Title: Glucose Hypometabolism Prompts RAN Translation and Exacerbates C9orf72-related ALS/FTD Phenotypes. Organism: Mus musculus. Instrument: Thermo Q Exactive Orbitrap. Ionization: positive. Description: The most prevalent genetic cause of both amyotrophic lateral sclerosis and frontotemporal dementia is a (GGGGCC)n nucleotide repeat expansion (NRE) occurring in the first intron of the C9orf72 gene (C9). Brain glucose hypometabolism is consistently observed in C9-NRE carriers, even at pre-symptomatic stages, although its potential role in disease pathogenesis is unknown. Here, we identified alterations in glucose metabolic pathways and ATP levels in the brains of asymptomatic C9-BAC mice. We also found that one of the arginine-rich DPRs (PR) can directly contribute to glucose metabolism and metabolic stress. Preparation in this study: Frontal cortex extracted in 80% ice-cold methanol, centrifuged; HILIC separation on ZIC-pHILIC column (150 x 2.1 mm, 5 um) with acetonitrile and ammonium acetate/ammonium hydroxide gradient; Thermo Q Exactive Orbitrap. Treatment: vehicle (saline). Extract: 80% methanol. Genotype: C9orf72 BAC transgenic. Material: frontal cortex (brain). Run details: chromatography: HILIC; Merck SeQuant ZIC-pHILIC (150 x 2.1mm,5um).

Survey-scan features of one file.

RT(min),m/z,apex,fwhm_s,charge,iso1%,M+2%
5.14,170.117,5.5e4,12,-,-,-
5.14,142.086,5.2e4,10,-,-,-
5.14,192.068,2.5e4,10,-,-,-
5.16,136.055,1.1e5,19,-,-,-
5.16,178.071,7.2e4,19,-,-,-
5.16,186.112,4.6e4,7,-,-,-
5.16,190.107,3.3e4,32,-,-,-
5.16,81.046,3.2e4,13,-,-,-
5.16,71.012,2.9e4,14,-,-,-
5.16,100.086,1.8e4,25,-,-,-
5.18,565.166,3.0e5,14,1,19,-
5.18,237.166,2.4e5,24,-,-,-
5.18,160.061,1.6e5,22,-,-,-
5.18,293.102,1.4e5,24,-,-,-
5.18,564.169,1.1e5,8,-,-,-
5.18,73.028,8.4e4,10,-,-,-
5.18,586.151,8.2e4,10,-,-,-
5.18,840.246,6.9e4,11,-,-,-
5.20,224.163,2.9e5,31,1,9,-
5.20,290.084,2.6e5,16,-,-,-
5.20,587.148,2.5e5,14,1,13,-
5.20,250.050,1.2e5,16,-,-,-
5.20,350.093,9.7e4,20,-,-,-
5.20,633.166,8.1e4,13,-,-,-
5.20,366.070,7.6e4,12,-,-,-
5.20,275.102,4.9e4,10,-,-,-
5.20,164.055,2.2e4,22,-,-,-
5.20,798.234,2.1e4,11,-,-,-
5.20,71.011,1.8e4,19,-,-,-
5.22,311.113,1.3e5,22,-,-,-
5.22,107.966,2.4e4,21,-,-,-
5.24,119.035,1.0e5,21,-,-,-
5.24,514.191,8.1e4,17,-,-,-
5.24,192.137,6.7e4,13,-,-,-
5.24,136.054,6.5e4,8,-,-,-
5.24,146.165,3.3e4,21,-,-,-
5.24,133.048,2.4e4,13,-,-,-
5.24,247.159,2.1e4,24,-,-,-
5.24,204.122,1.9e4,17,-,-,-
5.26,134.117,2.8e5,14,-,-,-
